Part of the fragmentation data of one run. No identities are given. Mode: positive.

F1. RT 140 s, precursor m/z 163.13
[100.0246,100%],
[82.0142,67%],
[105.0336,52%],
[89.0601,24%],
[119.0015,11%],
[123.0402,10%],
[145.0169,10%],
[57.0706,10%],
[84.9601,8%],
[56.9655,7%],
[118.0349,7%],
[100.9912,7%],
[145.0645,6%],
[119.0540,5%],
[121.9577,5%],
[83.0859,4%],
[107.0704,4%],
[73.0290,4%]

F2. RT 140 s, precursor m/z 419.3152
[149.0231,100%],
[71.0861,37%],
[85.1016,19%],
[57.0706,18%],
[214.9173,10%],
[232.9277,7%],
[150.0263,6%]

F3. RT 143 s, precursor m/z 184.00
[84.9602,100%],
[125.9862,38%],
[113.9638,33%],
[102.9705,27%],
[143.9966,10%],
[141.9584,9%],
[119.0016,7%],
[120.9809,6%],
[100.9913,5%],
[98.9845,5%]

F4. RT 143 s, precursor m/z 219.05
[191.0587,100%],
[147.0326,52%],
[154.9414,47%],
[173.0482,38%],
[172.9520,29%],
[219.0537,23%],
[136.9309,23%],
[129.0222,12%],
[165.0432,9%],
[103.0069,8%],
[209.0693,8%],
[84.9966,5%],
[192.0621,4%]

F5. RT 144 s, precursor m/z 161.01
[84.9602,100%],
[119.0016,43%],
[142.0174,34%],
[100.9913,32%],
[102.9705,30%],
[125.9862,22%],
[56.9655,13%],
[133.0647,10%],
[113.9638,9%],
[57.0706,8%],
[143.9966,7%],
[120.9809,6%],
[97.0413,6%],
[137.0120,5%],
[117.0700,5%],
[106.0465,4%]

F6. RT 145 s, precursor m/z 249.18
[161.0957,100%],
[184.9692,38%],
[118.0777,21%],
[191.0585,19%],
[150.0672,14%],
[162.0989,11%],
[160.1242,10%],
[179.9901,9%],
[173.0482,8%],
[209.0246,8%],
[176.1192,7%],
[202.9796,7%],
[183.0082,6%],
[174.0027,6%],
[84.9601,6%],
[231.1009,6%],
[166.9587,6%],
[203.1061,5%],
[163.0274,4%],
[185.9698,4%],
[133.1010,4%]

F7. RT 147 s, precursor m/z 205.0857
[149.0231,100%],
[163.0275,35%],
[145.0170,28%],
[163.9400,16%],
[187.0813,14%],
[119.0016,14%],
[131.0188,10%],
[177.0788,10%],
[100.9913,9%],
[56.9658,8%],
[133.0075,7%],
[128.9507,7%],
[57.0709,6%],
[150.0264,6%],
[176.0823,6%],
[179.0492,5%],
[87.0445,5%],
[164.0307,4%]

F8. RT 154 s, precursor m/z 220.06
[191.0586,100%],
[147.0325,61%],
[173.0482,44%],
[203.0586,31%],
[179.9902,23%],
[175.0638,22%],
[154.9413,21%],
[172.9519,17%],
[192.0619,17%],
[84.9601,17%],
[103.0068,14%],
[129.0221,13%],
[165.0430,10%],
[179.9808,9%],
[203.0755,7%],
[148.0357,7%],
[174.0514,6%],
[193.0742,6%],
[56.9655,5%],
[209.0692,5%],
[136.9308,5%],
[220.0569,5%],
[161.9796,5%],
[102.9704,4%]

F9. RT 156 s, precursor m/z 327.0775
[327.0769,100%],
[98.9845,26%],
[233.0358,17%],
[193.0546,8%],
[153.0697,7%],
[251.0463,6%],
[287.0281,4%],
[229.1008,4%],
[191.0586,4%],
[262.9226,3%],
[281.0284,3%],
[305.0388,3%],
[181.0341,2%],
[234.0392,2%],
[152.0619,2%],
[171.0803,2%],
[238.8934,2%],
[260.1130,2%],
[173.0480,2%],
[228.0927,2%],
[261.0132,2%],
[309.0224,2%],
[95.0495,2%],
[243.0026,2%],
[240.9178,2%],
[174.9921,1%],
[278.1228,1%],
[84.9602,1%]

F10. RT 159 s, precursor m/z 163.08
[100.0246,100%],
[82.0143,68%],
[105.0337,60%],
[84.9602,31%],
[89.0601,28%],
[57.0706,12%],
[119.0016,12%],
[145.0170,11%],
[123.0403,9%],
[56.9655,8%],
[102.9705,8%],
[121.9579,7%],
[145.0646,7%],
[118.0350,7%],
[100.9913,7%],
[107.0705,6%],
[83.0860,5%],
[73.0290,5%],
[139.9819,4%],
[119.0541,4%]

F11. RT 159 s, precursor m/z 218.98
[191.0588,100%],
[147.0326,51%],
[154.9414,45%],
[173.0483,37%],
[172.9520,35%],
[136.9309,18%],
[129.0222,11%],
[165.0432,9%],
[103.0069,8%],
[209.0694,7%],
[192.0622,5%],
[84.9966,4%]

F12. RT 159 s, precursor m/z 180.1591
[56.9655,100%],
[97.9916,71%],
[116.9860,15%],
[163.0275,14%],
[98.9756,13%],
[116.0020,12%],
[111.9685,12%],
[145.0170,11%],
[105.0337,9%],
[89.0601,6%],
[84.9602,6%],
[139.9630,5%],
[134.9963,4%],
[119.0016,4%],
[123.0441,4%]

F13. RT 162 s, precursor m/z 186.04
[84.9601,100%],
[125.9862,32%],
[102.9705,27%],
[143.9966,8%],
[163.0275,7%],
[119.0016,7%],
[120.9809,6%],
[145.0170,6%],
[163.9400,6%],
[56.9655,5%],
[145.0343,5%]

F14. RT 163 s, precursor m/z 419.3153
[149.0231,100%],
[71.0861,38%],
[85.1017,22%],
[57.0706,18%],
[214.9173,9%],
[150.0264,6%],
[232.9277,6%],
[326.9814,5%]

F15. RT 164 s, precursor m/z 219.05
[191.0586,100%],
[154.9413,52%],
[147.0325,49%],
[172.9519,38%],
[173.0482,36%],
[219.0536,23%],
[136.9308,20%],
[129.0222,11%],
[103.0068,9%],
[165.0431,8%],
[209.0692,7%],
[192.0619,5%],
[190.9622,4%]

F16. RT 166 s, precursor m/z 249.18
[161.0957,100%],
[184.9692,33%],
[118.0777,21%],
[191.0586,16%],
[150.0672,15%],
[162.0991,10%],
[160.1243,9%],
[179.9902,9%],
[176.1194,8%],
[202.9796,7%],
[231.1011,7%],
[84.9601,6%],
[173.0482,6%],
[166.9587,6%],
[209.0247,5%],
[174.0031,5%],
[183.0081,5%],
[203.1061,4%],
[189.0908,4%],
[133.1010,4%]

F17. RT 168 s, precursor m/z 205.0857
[149.0232,100%],
[163.0276,32%],
[145.0171,26%],
[163.9401,15%],
[187.0815,14%],
[177.0789,10%],
[119.0017,10%],
[131.0189,9%],
[100.9913,7%],
[150.0265,6%],
[57.0707,6%],
[56.9656,6%],
[133.0075,6%],
[128.9507,6%],
[176.0825,5%],
[164.0308,4%]

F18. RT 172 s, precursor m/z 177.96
[149.0231,100%],
[150.0264,13%],
[128.9507,10%],
[135.9452,5%],
[59.0499,4%]

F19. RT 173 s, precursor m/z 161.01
[84.9601,100%],
[119.0016,36%],
[102.9705,29%],
[100.9913,27%],
[142.0173,24%],
[125.9862,23%],
[133.0646,11%],
[113.9638,11%],
[56.9655,11%],
[57.0706,7%],
[120.9809,6%],
[143.9966,6%],
[117.0699,5%],
[137.0119,5%],
[97.0413,4%],
[106.0465,4%]

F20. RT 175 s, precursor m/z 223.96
[149.0230,100%],
[177.0542,13%],
[150.0263,12%],
[141.9583,8%],
[113.9637,8%],
[142.9761,6%],
[119.9604,5%],
[101.9500,5%]

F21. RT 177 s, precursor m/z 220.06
[191.0587,100%],
[147.0326,58%],
[203.0587,41%],
[173.0483,39%],
[175.0639,29%],
[179.9904,23%],
[84.9602,20%],
[154.9414,19%],
[192.0621,17%],
[172.9520,14%],
[103.0069,14%],
[129.0222,12%],
[179.9810,12%],
[165.0432,10%],
[193.0745,7%],
[203.0756,7%],
[174.0516,7%],
[209.0693,7%],
[148.0358,6%],
[102.9706,6%],
[56.9655,5%],
[161.9797,5%],
[161.0119,5%],
[175.0807,4%],
[89.0601,4%],
[136.9309,4%]

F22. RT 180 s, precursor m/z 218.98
[191.0587,100%],
[154.9413,50%],
[147.0325,49%],
[172.9519,41%],
[173.0482,37%],
[136.9309,15%],
[129.0221,11%],
[165.0431,10%],
[103.0069,9%],
[209.0692,7%]

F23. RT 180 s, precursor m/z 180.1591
[56.9655,100%],
[97.9916,66%],
[163.0274,14%],
[116.9859,13%],
[116.0019,13%],
[111.9685,10%],
[105.0337,10%],
[145.0169,10%],
[98.9756,9%],
[89.0601,6%],
[84.9601,5%],
[123.0440,4%],
[119.0016,4%]

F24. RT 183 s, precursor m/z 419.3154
[149.0230,100%],
[71.0861,40%],
[57.0706,20%],
[85.1016,18%],
[214.9171,6%],
[150.0261,5%],
[232.9276,4%]

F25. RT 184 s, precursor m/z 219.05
[191.0586,100%],
[147.0325,53%],
[154.9413,48%],
[173.0482,39%],
[172.9519,35%],
[219.0536,23%],
[136.9309,18%],
[129.0222,11%],
[165.0431,9%],
[103.0069,8%],
[209.0693,8%],
[192.0619,5%],
[84.9965,4%]

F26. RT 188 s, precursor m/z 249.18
[161.0958,100%],
[184.9693,28%],
[118.0777,21%],
[191.0587,13%],
[160.1243,11%],
[162.0991,11%],
[150.0673,11%],
[176.1194,8%],
[231.1011,7%],
[179.9904,7%],
[202.9797,6%],
[166.9589,5%],
[133.1010,5%],
[203.1061,5%],
[209.0248,5%]

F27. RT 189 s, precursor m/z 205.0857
[149.0231,100%],
[163.0274,31%],
[145.0169,23%],
[163.9399,18%],
[187.0812,16%],
[131.0187,11%],
[119.0016,11%],
[177.0787,10%],
[128.9506,8%],
[100.9912,7%],
[133.0074,7%],
[56.9658,6%],
[150.0263,6%],
[57.0706,6%],
[179.0490,5%],
[176.0826,5%],
[87.0445,4%],
[135.9451,4%]

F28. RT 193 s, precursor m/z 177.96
[149.0232,100%],
[150.0265,13%],
[128.9508,12%],
[135.9452,5%],
[59.0499,5%]

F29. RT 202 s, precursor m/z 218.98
[191.0587,100%],
[154.9414,60%],
[147.0326,47%],
[172.9520,47%],
[173.0482,41%],
[136.9309,14%],
[89.0601,11%],
[129.0222,11%],
[85.0765,8%],
[103.0069,8%],
[165.0431,8%],
[209.0692,8%],
[82.9454,7%],
[190.9622,5%],
[192.0621,5%],
[173.1323,5%],
[177.9570,4%]

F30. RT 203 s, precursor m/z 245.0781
[141.0478,100%],
[203.0590,64%],
[126.0525,58%],
[143.0312,46%],
[203.0759,42%],
[175.0639,38%],
[200.1212,36%],
[245.0785,31%],
[90.9770,31%],
[84.9601,29%],
[221.0691,21%],
[199.0112,19%],
[60.0815,18%],
[217.0220,18%],
[210.0733,15%],
[221.9304,14%],
[110.9596,12%],
[204.0624,11%],
[193.0746,11%],
[186.9119,11%],
[142.0513,10%],
[179.9904,9%],
[203.9206,7%],
[175.0811,7%],
[204.0778,6%],
[156.0628,6%],
[227.1422,6%],
[201.1244,6%]

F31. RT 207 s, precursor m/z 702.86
[226.9512,100%],
[158.9639,58%],
[90.9771,45%]

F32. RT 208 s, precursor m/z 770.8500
[226.9511,100%],
[158.9639,52%],
[90.9771,33%]

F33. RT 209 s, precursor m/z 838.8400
[226.9509,100%],
[158.9637,48%],
[90.9770,25%]

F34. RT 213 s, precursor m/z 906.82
[226.9511,100%],
[158.9639,41%],
[90.9771,21%],
[362.9250,6%]

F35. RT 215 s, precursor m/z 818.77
[122.9245,100%],
[242.9250,45%],
[258.8989,39%],
[190.9116,27%],
[174.9377,20%],
[106.9508,14%],
[226.9510,12%],
[274.8727,8%],
[158.9638,6%],
[90.9770,6%]

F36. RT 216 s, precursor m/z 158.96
[90.9770,100%]

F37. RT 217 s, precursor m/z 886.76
[122.9245,100%],
[242.9250,64%],
[258.8989,57%],
[190.9115,31%],
[174.9377,26%],
[226.9510,16%],
[106.9508,15%],
[274.8727,10%],
[158.9639,8%],
[90.9770,6%]

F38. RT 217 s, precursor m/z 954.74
[122.9245,100%],
[242.9249,81%],
[258.8987,69%],
[190.9115,31%],
[174.9376,27%],
[226.9510,21%],
[106.9507,18%],
[274.8726,12%],
[158.9637,8%],
[378.8993,7%],
[90.9770,6%],
[394.8730,5%],
[206.8854,4%]

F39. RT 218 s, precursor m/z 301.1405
[301.1403,100%],
[186.9116,58%],
[164.9201,50%],
[164.9296,24%],
[245.0778,13%],
[254.8992,4%],
[269.0438,4%],
[232.9073,3%],
[96.9220,3%],
[283.0588,3%]

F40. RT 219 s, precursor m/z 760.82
[242.9249,100%],
[226.9510,73%],
[122.9245,65%],
[174.9377,37%],
[158.9638,30%],
[106.9507,27%],
[90.9770,26%],
[258.8988,22%],
[190.9116,14%],
[124.9226,9%],
[362.9251,7%],
[216.9231,7%],
[378.8991,7%]

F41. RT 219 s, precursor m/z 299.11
[299.1092,100%],
[211.0573,13%],
[271.0780,8%],
[225.0729,5%],
[179.0311,1%],
[212.0604,1%],
[179.0785,1%]

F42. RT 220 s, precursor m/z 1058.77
[242.9250,100%],
[226.9510,79%],
[174.9377,31%],
[158.9638,27%],
[378.8993,18%],
[362.9249,16%],
[106.9508,16%],
[122.9245,14%],
[90.9770,13%],
[430.9130,9%],
[446.8875,8%],
[310.9119,4%]

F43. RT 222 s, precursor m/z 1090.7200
[242.9250,100%],
[122.9245,85%],
[258.8989,68%],
[226.9511,30%],
[190.9116,29%],
[174.9377,27%],
[378.8992,20%],
[106.9508,16%],
[394.8735,15%],
[446.8873,14%],
[158.9638,10%],
[274.8727,10%],
[462.8610,9%],
[362.9248,6%],
[430.9137,6%],
[90.9770,5%],
[326.8856,5%],
[310.9121,5%],
[124.9226,5%]

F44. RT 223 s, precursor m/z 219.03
[133.0372,100%],
[146.0687,96%],
[117.0425,30%],
[191.0591,29%],
[176.1157,27%],
[82.9455,18%],
[85.0765,16%],
[160.0843,13%],
[147.0327,12%],
[219.0263,12%],
[179.1041,11%],
[161.0921,11%],
[179.0678,11%],
[89.0601,10%],
[173.0483,10%],
[177.0887,9%],
[90.9771,5%],
[135.1016,5%],
[161.9951,4%],
[118.0864,4%],
[104.1072,4%],
[113.9748,4%]

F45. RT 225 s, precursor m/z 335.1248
[335.1239,100%],
[90.9770,56%],
[158.9637,19%],
[198.8654,9%],
[198.8754,7%],
[91.0547,7%],
[199.9900,6%],
[289.0200,5%],
[226.9511,3%],
[157.0831,3%],
[220.8575,2%]

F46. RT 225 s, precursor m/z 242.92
[106.9507,100%],
[203.0522,78%],
[141.0478,22%],
[90.9770,13%],
[200.1211,8%],
[122.9643,6%],
[175.0573,5%]

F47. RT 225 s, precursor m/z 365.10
[365.1035,100%],
[203.0521,41%],
[246.0941,34%],
[204.0838,18%],
[90.9770,10%],
[330.1145,7%],
[244.0785,7%],
[276.1046,4%],
[143.0312,4%],
[210.0732,4%],
[202.0682,2%],
[204.0557,2%],
[185.0416,2%],
[216.0838,2%],
[92.9813,2%]

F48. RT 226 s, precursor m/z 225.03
[104.9924,100%],
[116.9923,22%],
[157.0832,11%],
[206.1018,6%],
[62.9824,4%]

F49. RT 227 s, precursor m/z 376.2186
[376.2181,100%],
[120.9663,37%],
[214.1659,27%],
[340.1970,18%],
[256.1764,14%],
[358.2074,12%],
[275.1497,10%],
[241.0290,9%],
[104.9925,8%],
[214.0060,7%],
[144.9870,7%],
[287.1497,6%],
[305.1602,5%],
[322.1865,5%],
[197.1394,4%],
[226.1660,3%],
[223.0186,3%],
[154.1336,3%],
[205.0080,3%],
[292.1764,2%],
[263.0114,2%],
[341.2001,2%],
[132.9661,2%],
[215.1703,2%],
[90.9771,2%],
[256.9406,2%],
[78.9562,2%],
[359.2105,2%]

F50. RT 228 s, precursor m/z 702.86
[226.9512,100%],
[158.9640,60%],
[90.9771,45%]

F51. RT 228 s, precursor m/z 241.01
[120.9662,100%],
[104.9925,37%],
[144.9869,37%],
[156.9870,9%],
[205.0080,7%],
[62.9824,7%],
[132.9661,7%],
[223.0185,7%],
[78.9562,6%],
[120.9871,4%]

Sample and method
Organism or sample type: Aspergillus wentii
Acquired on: Q Exactive
Study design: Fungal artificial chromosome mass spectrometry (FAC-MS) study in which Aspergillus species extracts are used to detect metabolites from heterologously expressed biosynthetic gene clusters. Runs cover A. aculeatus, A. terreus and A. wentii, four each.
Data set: FAC-MS A terreus
Accession: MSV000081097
